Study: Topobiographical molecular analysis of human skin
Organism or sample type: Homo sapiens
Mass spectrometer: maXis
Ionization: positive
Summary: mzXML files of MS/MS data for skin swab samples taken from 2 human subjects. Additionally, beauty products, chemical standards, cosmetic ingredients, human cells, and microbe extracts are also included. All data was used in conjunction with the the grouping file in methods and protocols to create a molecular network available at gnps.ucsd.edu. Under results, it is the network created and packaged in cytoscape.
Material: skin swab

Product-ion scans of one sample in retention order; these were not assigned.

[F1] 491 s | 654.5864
652.449	0.021,
639.499	0.026,
638.488	0.088,
637.485	0.262,
617.525	0.020,
572.346	0.019,
496.281	0.018,
489.457	0.020,
487.405	0.017,
464.389	0.016,
443.376	0.041,
428.393	0.016,
424.361	0.016,
365.134	0.032,
353.254	0.017,
339.106	0.035,
338.109	0.159,
337.162	0.024,
337.104	0.255,
313.302	0.023,
312.343	0.016,
312.296	0.225,
311.293	1.000,
265.168	0.018,
259.146	0.017,
231.198	0.017,
222.144	0.017,
217.144	0.019,
205.113	0.019,
193.093	0.016,
177.113	0.060,
167.111	0.022,
117.089	0.019,
115.110	0.017,
111.080	0.016,
99.079	0.018

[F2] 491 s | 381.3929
379.296	0.262,
372.212	0.274,
363.313	0.453,
354.691	0.321,
340.055	0.262,
311.282	0.393,
285.268	0.262,
275.273	0.774,
262.259	0.274,
261.256	0.393,
255.214	0.357,
215.179	0.286,
213.169	0.548,
207.211	0.548,
199.150	0.381,
187.146	0.476,
179.183	0.298,
173.134	0.298,
160.116	0.274,
159.119	1.000,
153.159	0.333,
147.120	0.607,
146.104	0.286,
145.100	0.381,
141.066	0.298,
133.101	0.369,
130.077	0.500,
129.068	0.310,
123.117	0.345,
119.083	0.500,
115.054	0.429,
111.112	0.333,
106.073	0.250,
105.069	0.298,
97.114	0.274,
91.053	0.286

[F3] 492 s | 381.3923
338.359	0.355,
287.270	0.461,
273.256	0.434,
261.253	0.461,
255.214	0.342,
249.256	0.303,
247.240	0.500,
242.203	0.881,
241.197	0.487,
235.255	0.368,
233.223	0.381,
197.070	0.289,
192.188	0.303,
175.158	0.303,
162.140	0.316,
161.128	0.579,
160.025	0.303,
159.116	1.000,
157.104	0.434,
149.130	0.316,
147.115	0.816,
145.100	0.895,
133.100	0.881,
131.088	0.526,
129.081	0.316,
128.061	0.355,
125.129	0.342,
124.121	0.289,
119.086	0.289,
118.083	0.303,
111.116	0.487,
109.103	0.303,
107.086	0.526,
105.070	0.671,
93.072	0.303,
92.058	0.579

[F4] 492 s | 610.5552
608.439	0.039,
607.448	0.038,
596.507	0.042,
596.468	0.036,
595.465	0.054,
594.466	0.160,
593.547	0.028,
593.463	0.404,
564.398	0.038,
513.475	0.034,
487.392	0.031,
455.354	0.033,
439.355	0.033,
430.288	0.039,
365.158	0.038,
356.325	0.034,
355.331	0.059,
313.303	0.132,
312.297	0.314,
311.295	1.000,
297.239	0.042,
273.176	0.033,
267.160	0.031,
232.209	0.033,
221.137	0.031,
191.010	0.033,
183.114	0.039,
177.116	0.039,
141.009	0.031,
133.088	0.057,
124.077	0.036,
121.105	0.044

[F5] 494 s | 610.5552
608.409	0.031,
607.454	0.044,
597.471	0.024,
595.462	0.028,
594.468	0.170,
593.466	0.290,
593.396	0.028,
488.411	0.031,
487.406	0.034,
459.373	0.036,
454.413	0.031,
435.359	0.031,
401.230	0.039,
395.326	0.031,
371.231	0.033,
355.328	0.036,
339.113	0.036,
327.204	0.026,
314.360	0.039,
313.303	0.073,
312.296	0.297,
311.294	1.000,
309.193	0.021,
283.254	0.031,
283.181	0.039,
273.163	0.038,
267.150	0.033,
225.138	0.033,
223.123	0.038,
213.088	0.031,
211.145	0.031,
177.110	0.028,
133.087	0.070,
111.116	0.036,
101.096	0.034

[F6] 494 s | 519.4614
514.403	0.104,
514.368	0.183,
513.878	0.223,
513.808	0.104,
513.370	0.418,
511.896	0.163,
511.393	0.666,
510.889	1.000,
505.345	0.124,
452.859	0.159,
436.430	0.104,
405.318	0.171,
366.142	0.100,
356.780	0.163,
327.764	0.096,
319.730	0.104,
311.295	0.136,
298.734	0.183,
290.226	0.108,
279.213	0.132,
272.194	0.179,
269.719	0.307,
250.205	0.100,
249.058	0.096,
243.935	0.096,
243.173	0.096,
233.184	0.132,
231.195	0.143,
214.151	0.096,
175.132	0.207,
173.156	0.339,
133.096	0.108,
117.091	0.104,
115.115	0.132,
109.092	0.100

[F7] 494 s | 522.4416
520.902	0.353,
520.408	0.370,
519.906	0.465,
519.564	0.215,
519.405	0.888,
514.882	0.422,
514.378	0.362,
513.872	0.362,
513.376	0.362,
511.890	0.621,
511.395	1.000,
510.891	0.862,
465.349	0.215,
453.858	0.207,
429.286	0.345,
359.257	0.353,
327.766	0.224,
311.293	0.207,
298.737	0.638,
272.195	0.405,
270.217	0.215,
232.191	0.207,
214.163	0.328,
203.116	0.207,
177.088	0.224,
175.152	0.233,
174.154	0.215,
173.153	0.629,
117.091	0.517,
115.110	0.526,
93.075	0.284

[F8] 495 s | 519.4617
514.374	0.083,
513.874	0.192,
513.371	0.333,
511.898	0.177,
511.394	0.653,
510.890	1.000,
505.414	0.048,
502.879	0.055,
502.385	0.057,
389.247	0.053,
356.777	0.086,
312.302	0.050,
311.292	0.351,
301.725	0.050,
299.246	0.079,
272.199	0.144,
270.224	0.058,
269.718	0.189,
243.179	0.050,
241.202	0.059,
233.176	0.089,
232.199	0.057,
231.196	0.131,
214.154	0.129,
185.130	0.079,
175.132	0.059,
173.153	0.206,
159.136	0.048,
117.091	0.213,
115.112	0.191

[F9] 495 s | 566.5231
564.072	0.062,
563.439	0.062,
563.401	0.055,
551.426	0.081,
550.442	0.156,
549.430	0.283,
548.389	0.160,
531.424	0.075,
423.293	0.068,
395.314	0.075,
367.132	0.062,
365.134	0.055,
313.305	0.059,
312.298	0.368,
311.294	1.000,
301.235	0.127,
291.722	0.088,
282.274	0.065,
264.256	0.072,
250.243	0.068,
221.144	0.065,
177.111	0.062,
175.134	0.127,
145.120	0.091,
111.122	0.081,
95.083	0.062,
81.950	0.068

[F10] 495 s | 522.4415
522.438	0.207,
520.907	0.150,
520.408	0.334,
519.910	0.356,
519.404	0.642,
514.370	0.204,
513.872	0.413,
513.367	0.608,
511.900	0.305,
511.395	0.747,
510.894	1.000,
505.409	0.198,
485.338	0.112,
405.322	0.130,
312.296	0.220,
311.294	0.839,
301.715	0.125,
301.212	0.117,
299.237	0.132,
289.234	0.213,
272.698	0.121,
272.201	0.116,
269.719	0.250,
243.174	0.239,
233.174	0.123,
232.199	0.152,
231.192	0.272,
215.159	0.139,
214.154	0.160,
174.159	0.158,
173.153	0.619,
117.091	0.202,
116.115	0.123,
115.111	0.285

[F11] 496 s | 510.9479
480.381	0.064,
463.359	0.120,
407.309	0.057,
405.323	0.087,
356.781	0.065,
347.281	0.094,
327.761	0.073,
301.215	0.089,
299.241	0.053,
298.739	0.319,
291.216	0.137,
290.221	0.056,
289.238	0.149,
272.196	0.135,
270.220	0.149,
269.720	0.444,
251.186	0.109,
244.170	0.056,
243.174	0.066,
241.197	0.099,
234.173	0.064,
233.175	0.286,
232.193	0.054,
231.196	0.419,
214.152	0.187,
212.178	0.064,
175.130	0.160,
174.157	0.083,
173.153	1.000,
159.135	0.068,
117.091	0.151,
116.115	0.097,
115.111	0.345

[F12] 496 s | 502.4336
499.371	0.121,
466.345	0.103,
465.342	0.262,
425.303	0.117,
408.306	0.131,
407.300	0.298,
367.267	0.106,
350.262	0.138,
349.261	0.230,
331.240	0.117,
292.220	0.248,
291.218	0.610,
290.244	0.096,
290.219	0.096,
289.238	0.103,
262.190	0.089,
261.209	0.149,
245.164	0.085,
234.179	0.131,
233.175	0.685,
231.195	0.131,
215.168	0.089,
215.147	0.089,
204.151	0.085,
203.161	0.170,
176.134	0.131,
175.133	0.982,
174.156	0.195,
173.153	1.000,
166.123	0.089,
160.997	0.085,
137.161	0.089,
118.095	0.085,
117.090	0.507,
116.114	0.121,
115.111	0.312

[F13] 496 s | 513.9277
511.898	0.236,
511.394	0.818,
510.892	0.752,
463.360	0.179,
429.280	0.179,
405.323	0.130,
371.233	0.125,
357.285	0.172,
350.268	0.134,
347.278	0.175,
330.240	0.123,
301.718	0.139,
301.219	0.139,
299.742	0.120,
298.742	0.297,
291.217	0.238,
289.236	0.250,
272.695	0.250,
272.195	0.455,
270.221	0.252,
269.719	0.365,
243.176	0.370,
234.178	0.172,
233.177	0.608,
232.199	0.243,
231.195	0.481,
214.154	0.436,
185.133	0.436,
175.134	0.212,
174.158	0.264,
173.154	1.000,
117.092	0.684,
116.113	0.111,
115.111	0.809

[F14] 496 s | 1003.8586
1000.773	0.066,
982.679	0.047,
824.395	0.047,
579.447	0.051,
481.367	0.061,
463.355	0.100,
425.311	0.068,
406.328	0.064,
405.324	0.104,
349.252	0.072,
348.279	0.080,
348.187	0.049,
347.278	0.123,
344.302	0.047,
292.225	0.080,
291.212	0.133,
290.240	0.051,
289.234	0.406,
272.201	0.064,
251.184	0.088,
234.179	0.092,
233.174	0.225,
232.197	0.176,
231.195	0.853,
231.153	0.072,
218.109	0.049,
217.179	0.090,
191.168	0.047,
175.133	0.090,
175.111	0.047,
174.155	0.223,
173.153	1.000,
159.139	0.162,
118.094	0.049,
117.090	0.178,
115.111	0.332

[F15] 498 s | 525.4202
523.890	0.050,
523.387	0.196,
522.885	0.694,
522.385	1.000,
521.883	0.453,
514.876	0.123,
514.371	0.309,
513.871	0.561,
513.370	0.141,
429.277	0.056,
331.235	0.047,
330.737	0.047,
330.242	0.048,
301.716	0.065,
301.214	0.064,
272.698	0.122,
272.196	0.087,
255.161	0.036,
243.176	0.099,
232.196	0.046,
231.194	0.116,
215.160	0.049,
214.155	0.159,
185.137	0.041,
174.156	0.076,
173.153	0.215,
116.114	0.050,
115.112	0.090

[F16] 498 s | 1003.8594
657.480	0.032,
639.480	0.023,
637.494	0.028,
541.406	0.028,
465.342	0.037,
463.363	0.061,
425.319	0.026,
423.329	0.044,
407.299	0.048,
405.318	0.076,
367.262	0.027,
350.262	0.031,
349.260	0.022,
348.284	0.042,
347.280	0.122,
307.246	0.048,
292.226	0.025,
291.215	0.049,
290.239	0.075,
289.237	0.275,
250.208	0.036,
249.206	0.055,
233.173	0.093,
232.199	0.083,
231.195	0.620,
217.182	0.028,
191.158	0.030,
175.132	0.110,
174.157	0.120,
173.153	1.000,
159.139	0.044,
117.113	0.028,
117.091	0.101,
116.117	0.026,
115.112	0.272,
101.099	0.026

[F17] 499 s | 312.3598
310.140	0.149,
233.189	0.119,
211.160	0.131,
189.163	0.143,
183.173	0.113,
149.059	1.000,
147.079	0.137,
123.085	0.143,
119.090	0.149,
105.034	0.101

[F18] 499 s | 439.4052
423.355	0.711,
384.295	0.511,
352.309	0.667,
315.238	0.511,
313.060	0.489,
283.207	0.667,
259.205	0.600,
259.181	0.511,
247.167	0.467,
233.183	0.556,
217.202	0.489,
217.123	0.467,
215.188	0.534,
207.174	0.534,
199.112	0.489,
198.140	0.556,
191.142	0.467,
187.150	0.489,
185.013	0.467,
181.163	0.578,
175.114	0.534,
161.129	0.489,
159.119	0.489,
151.115	0.556,
149.097	1.000,
146.097	0.534,
145.135	0.778,
137.130	0.556,
135.117	0.467,
135.079	1.000,
133.094	0.778,
131.083	0.467,
124.124	0.489,
123.079	0.845,
119.086	0.667,
105.044	0.511

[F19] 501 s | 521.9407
520.407	0.188,
519.907	0.385,
519.406	0.577,
514.373	0.238,
513.871	0.450,
513.370	0.825,
512.400	0.086,
511.895	0.288,
511.393	0.565,
510.892	1.000,
405.319	0.080,
356.781	0.086,
347.276	0.062,
330.237	0.089,
327.761	0.063,
301.720	0.050,
301.218	0.123,
299.243	0.062,
298.740	0.159,
289.237	0.091,
272.698	0.078,
272.196	0.161,
269.717	0.199,
243.176	0.180,
241.200	0.072,
233.175	0.157,
231.195	0.295,
214.155	0.146,
185.133	0.075,
174.155	0.101,
173.153	0.576,
117.091	0.148,
116.114	0.053,
115.111	0.248

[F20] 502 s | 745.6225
744.057	0.826,
743.560	1.000,
743.055	0.747,
742.988	0.075,
742.561	0.077,
735.048	0.124,
733.506	0.095,
465.348	0.075,
443.843	0.099,
414.829	0.130,
407.303	0.077,
386.306	0.095,
385.806	0.162,
356.781	0.205,
349.271	0.112,
347.283	0.122,
330.247	0.114,
327.762	0.302,
301.719	0.083,
301.213	0.178,
298.742	0.191,
291.214	0.170,
290.241	0.150,
289.237	0.268,
270.216	0.083,
269.718	0.201,
234.180	0.079,
233.176	0.219,
232.203	0.112,
231.194	0.596,
214.153	0.140,
175.135	0.136,
174.157	0.097,
173.153	0.629,
117.091	0.148,
115.112	0.467

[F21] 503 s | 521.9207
520.406	0.199,
519.906	0.350,
519.402	0.730,
514.866	0.083,
514.370	0.181,
513.869	0.509,
513.368	0.738,
511.892	0.258,
511.393	0.669,
510.891	1.000,
463.366	0.071,
347.280	0.074,
327.763	0.137,
301.217	0.142,
299.240	0.116,
298.740	0.188,
272.195	0.210,
270.218	0.135,
269.720	0.193,
243.181	0.149,
233.175	0.209,
231.195	0.276,
214.153	0.135,
175.130	0.152,
174.156	0.118,
173.153	0.479,
117.091	0.131,
115.111	0.234

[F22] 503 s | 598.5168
596.475	0.250,
592.920	0.458,
592.438	0.229,
590.442	1.000,
589.937	1.000,
578.522	0.354,
552.903	0.229,
542.346	0.240,
531.882	0.292,
445.329	0.240,
438.308	0.219,
429.281	0.281,
397.383	0.240,
384.303	0.219,
365.137	0.240,
337.098	0.219,
322.341	0.219,
320.249	0.250,
319.751	0.219,
314.232	0.219,
314.201	0.250,
295.229	0.250,
294.209	0.240,
290.725	0.240,
282.946	0.219,
270.213	0.219,
266.247	0.292,
262.201	0.219,
255.163	0.240,
243.101	0.229,
239.168	0.229,
235.178	0.281,
195.154	0.250,
117.092	0.240,
115.080	0.250,
100.083	0.219

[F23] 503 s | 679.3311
677.460	0.030,
676.491	0.022,
641.432	0.030,
540.741	0.028,
473.377	0.033,
457.354	0.028,
438.979	0.030,
431.281	0.028,
397.375	0.036,
377.201	0.019,
367.152	0.060,
367.126	0.052,
366.138	0.182,
365.135	1.000,
359.217	0.031,
341.281	0.031,
339.127	0.019,
338.106	0.165,
337.105	0.383,
289.241	0.031,
270.269	0.028,
235.166	0.030,
227.129	0.042,
163.073	0.034,
119.088	0.037

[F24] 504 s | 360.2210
293.027	0.021,
289.150	0.021,
227.168	0.020,
192.952	0.021,
188.149	0.020,
165.079	0.023,
164.078	0.116,
163.075	1.000,
154.970	0.025,
113.084	0.020,
109.098	0.023,
106.036	0.038,
105.033	0.254,
104.938	0.022

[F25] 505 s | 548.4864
544.706	0.118,
543.388	0.191,
542.890	0.364,
542.392	0.309,
540.918	0.318,
540.416	0.368,
540.150	0.123,
539.911	1.000,
521.403	0.155,
513.876	0.164,
513.375	0.132,
482.383	0.136,
466.413	0.123,
444.843	0.118,
353.082	0.136,
347.282	0.191,
337.105	0.164,
327.767	0.182,
299.736	0.118,
298.741	0.405,
291.223	0.241,
270.226	0.314,
269.725	0.232,
263.159	0.114,
244.175	0.123,
241.205	0.114,
241.047	0.114,
231.197	0.118,
175.136	0.209,
173.154	0.350,
117.092	0.173,
115.110	0.414

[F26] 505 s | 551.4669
551.468	0.155,
549.434	0.981,
549.368	0.155,
548.926	1.000,
548.536	0.155,
548.426	0.889,
542.883	0.348,
542.391	0.882,
540.920	0.329,
540.408	0.814,
539.909	0.689,
513.857	0.162,
429.286	0.155,
371.097	0.205,
337.110	0.180,
327.771	0.186,
301.300	0.180,
301.217	0.149,
299.241	0.162,
298.741	0.230,
295.222	0.224,
283.284	0.149,
277.221	0.162,
272.700	0.199,
272.198	0.459,
243.176	0.149,
235.176	0.174,
233.171	0.149,
214.150	0.155,
177.171	0.162,
173.155	0.472,
117.093	0.292,
115.112	0.292,
95.091	0.155,
89.964	0.155

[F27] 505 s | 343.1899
341.267	0.036,
279.229	0.051,
251.001	0.054,
230.160	0.048,
182.085	0.061,
165.079	0.051,
164.078	0.102,
163.076	1.000,
106.038	0.064,
105.033	0.268,
99.981	0.064

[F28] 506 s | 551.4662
549.926	0.165,
549.430	0.305,
548.928	1.000,
548.426	0.916,
543.392	0.151,
542.892	0.143,
542.393	0.403,
541.420	0.131,
540.911	0.140,
540.413	0.414,
539.913	0.518,
386.301	0.070,
371.232	0.088,
330.240	0.074,
327.765	0.094,
277.212	0.075,
273.179	0.079,
272.196	0.149,
243.173	0.167,
234.179	0.103,
233.177	0.110,
231.192	0.140,
214.156	0.191,
185.133	0.094,
175.133	0.097,
173.153	0.312,
117.090	0.112,
115.113	0.072

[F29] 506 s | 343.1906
341.265	0.057,
309.203	0.090,
268.077	0.082,
261.117	0.078,
255.224	0.086,
181.943	0.078,
177.185	0.094,
169.997	0.106,
167.142	0.094,
164.080	0.122,
163.075	1.000,
160.108	0.098,
139.077	0.110,
135.108	0.098,
105.032	0.437

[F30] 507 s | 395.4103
393.293	0.207,
297.256	0.252,
289.288	0.324,
287.269	0.261,
283.243	0.275,
275.271	0.320,
269.224	0.216,
261.258	0.257,
255.207	0.437,
247.240	0.284,
242.196	0.221,
241.195	0.387,
233.228	0.198,
221.225	0.225,
214.166	0.288,
213.162	0.495,
201.162	0.284,
199.147	0.406,
187.147	0.365,
185.132	0.252,
173.131	0.572,
171.116	0.198,
161.132	0.604,
160.118	0.221,
159.116	0.923,
157.100	0.284,
147.118	0.577,
145.100	1.000,
143.083	0.252,
142.074	0.203,
133.100	0.829,
131.086	0.536,
129.067	0.329,
119.085	0.279,
117.071	0.369,
107.087	0.306

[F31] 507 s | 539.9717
465.342	0.111,
463.367	0.144,
405.313	0.199,
365.296	0.139,
359.262	0.204,
358.284	0.109,
356.783	0.159,
349.258	0.106,
347.275	0.162,
330.236	0.225,
327.762	0.199,
309.229	0.111,
307.243	0.111,
301.721	0.129,
298.739	0.571,
291.213	0.141,
289.238	0.313,
272.197	0.182,
269.720	0.346,
261.204	0.116,
251.190	0.109,
243.176	0.179,
241.203	0.275,
234.182	0.114,
233.175	0.591,
231.196	0.460,
214.156	0.283,
203.169	0.217,
175.133	0.104,
174.157	0.106,
173.153	1.000,
117.090	0.146,
115.110	0.480,
101.100	0.124

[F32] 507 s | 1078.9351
1067.819	0.132,
1067.695	0.148,
1064.741	0.110,
1063.809	0.110,
1062.797	0.489,
1061.794	0.181,
1003.750	0.115,
923.401	0.110,
897.408	0.110,
824.583	0.110,
553.384	0.126,
464.364	0.126,
463.363	0.121,
423.325	0.126,
405.320	0.209,
382.108	0.110,
367.265	0.110,
347.277	0.379,
342.180	0.132,
337.109	0.104,
290.235	0.115,
289.234	0.385,
249.207	0.115,
239.156	0.104,
233.170	0.220,
232.200	0.137,
231.194	0.417,
175.158	0.148,
175.131	0.121,
174.156	0.132,
173.203	0.148,
173.153	1.000,
123.111	0.121,
117.090	0.357,
115.111	0.225,
115.072	0.209

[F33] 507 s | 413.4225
411.359	0.186,
397.372	0.126,
396.370	0.302,
395.367	1.000,
379.281	0.080,
353.316	0.203,
339.308	0.080,
311.294	0.090,
286.270	0.076,
255.214	0.169,
247.243	0.093,
231.170	0.100,
219.167	0.076,
215.175	0.100,
213.161	0.136,
205.155	0.103,
199.153	0.140,
193.190	0.083,
191.141	0.120,
187.140	0.136,
185.125	0.110,
179.178	0.080,
177.130	0.126,
175.144	0.080,
173.133	0.083,
171.118	0.083,
163.110	0.136,
159.116	0.246,
153.095	0.076,
145.102	0.106,
137.129	0.090,
133.099	0.080,
131.082	0.086,
125.130	0.083,
119.085	0.076,
96.086	0.083

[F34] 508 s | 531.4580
529.367	0.103,
523.385	0.087,
465.335	0.087,
445.822	0.098,
416.299	0.101,
408.297	0.092,
407.300	0.211,
367.266	0.151,
349.257	0.318,
328.251	0.069,
319.257	0.066,
291.216	0.343,
290.232	0.071,
289.246	0.098,
289.195	0.064,
262.199	0.057,
234.173	0.085,
233.207	0.112,
233.174	0.522,
232.194	0.092,
231.195	0.288,
204.152	0.085,
203.166	0.112,
195.142	0.066,
175.133	1.000,
174.155	0.140,
173.153	0.829,
173.121	0.085,
141.118	0.066,
118.095	0.133,
117.090	0.526,
116.115	0.174,
115.111	0.691,
115.076	0.073,
108.085	0.066,
101.096	0.080

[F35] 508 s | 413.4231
411.364	0.231,
404.198	0.070,
397.368	0.094,
396.418	0.072,
396.370	0.397,
395.367	1.000,
355.334	0.102,
353.318	0.091,
337.281	0.064,
291.185	0.075,
255.213	0.067,
247.240	0.105,
245.183	0.080,
235.243	0.139,
219.173	0.239,
213.150	0.064,
205.161	0.088,
201.169	0.064,
199.164	0.072,
181.104	0.070,
179.141	0.088,
173.126	0.080,
165.161	0.067,
160.124	0.064,
159.115	0.158,
153.170	0.064,
151.119	0.064,
145.102	0.118,
143.085	0.064,
131.087	0.105,
129.070	0.088,
119.087	0.147,
117.073	0.072,
110.106	0.070,
106.071	0.064,
95.089	0.072

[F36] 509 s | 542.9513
541.415	0.124,
540.915	0.181,
540.413	0.444,
539.914	0.506,
405.319	0.087,
371.241	0.064,
357.282	0.061,
356.781	0.074,
347.280	0.095,
330.237	0.088,
327.762	0.062,
301.722	0.060,
301.217	0.209,
299.242	0.134,
298.739	0.245,
291.218	0.102,
289.237	0.216,
272.696	0.105,
272.196	0.156,
270.223	0.163,
269.719	0.266,
251.185	0.071,
243.176	0.353,
241.198	0.054,
233.174	0.260,
232.199	0.149,
231.196	0.361,
214.154	0.219,
212.178	0.068,
185.135	0.168,
175.132	0.200,
174.158	0.149,
173.153	1.000,
117.090	0.271,
116.114	0.052,
115.112	0.604

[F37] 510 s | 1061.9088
657.481	0.077,
581.415	0.061,
523.372	0.116,
521.408	0.123,
463.363	0.087,
425.316	0.104,
407.306	0.070,
405.321	0.087,
366.288	0.087,
349.265	0.102,
348.280	0.090,
347.279	0.417,
307.257	0.073,
292.216	0.073,
291.219	0.073,
290.243	0.172,
289.238	0.535,
251.203	0.058,
249.206	0.121,
233.210	0.061,
233.175	0.237,
232.197	0.133,
231.197	0.826,
217.180	0.065,
191.164	0.138,
175.155	0.097,
175.129	0.182,
174.155	0.252,
173.153	1.000,
160.143	0.058,
159.137	0.160,
130.951	0.058,
117.090	0.107,
116.115	0.087,
115.112	0.322,
101.097	0.099

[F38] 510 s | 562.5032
560.369	0.210,
559.891	0.892,
559.384	1.000,
558.890	0.199,
555.434	0.193,
554.920	0.557,
554.431	0.267,
553.927	0.455,
551.377	0.426,
550.876	0.256,
550.381	0.170,
546.378	0.136,
542.399	0.176,
413.213	0.142,
371.998	0.142,
365.151	0.233,
312.758	0.153,
309.714	0.153,
283.227	0.142,
281.170	0.148,
280.693	0.142,
272.198	0.136,
233.174	0.153,
207.028	0.182,
174.159	0.165,
173.155	0.324,
115.110	0.460

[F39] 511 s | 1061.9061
929.659	0.048,
813.573	0.045,
581.421	0.053,
541.402	0.048,
523.388	0.131,
522.409	0.054,
521.408	0.093,
465.343	0.093,
463.356	0.069,
425.304	0.085,
408.289	0.048,
407.302	0.072,
406.328	0.064,
405.327	0.115,
365.299	0.053,
349.254	0.077,
348.286	0.077,
347.274	0.282,
331.238	0.042,
307.241	0.091,
291.219	0.168,
290.241	0.088,
289.237	0.449,
273.206	0.062,
249.202	0.135,
237.149	0.043,
233.175	0.119,
232.196	0.085,
231.195	0.854,
231.156	0.054,
175.130	0.107,
174.157	0.138,
173.153	1.000,
117.091	0.062,
115.111	0.186,
115.075	0.062

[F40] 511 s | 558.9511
557.441	0.140,
555.896	0.140,
554.429	0.299,
553.928	0.140,
551.378	0.226,
550.883	0.620,
550.380	1.000,
543.746	0.122,
521.398	0.149,
519.323	0.118,
419.310	0.113,
405.331	0.154,
347.230	0.190,
338.224	0.176,
309.197	0.172,
309.094	0.127,
307.104	0.136,
289.241	0.131,
280.180	0.439,
272.198	0.109,
272.135	0.113,
252.168	0.122,
251.161	0.303,
233.174	0.113,
191.023	0.181,
173.155	0.118,
115.109	0.145
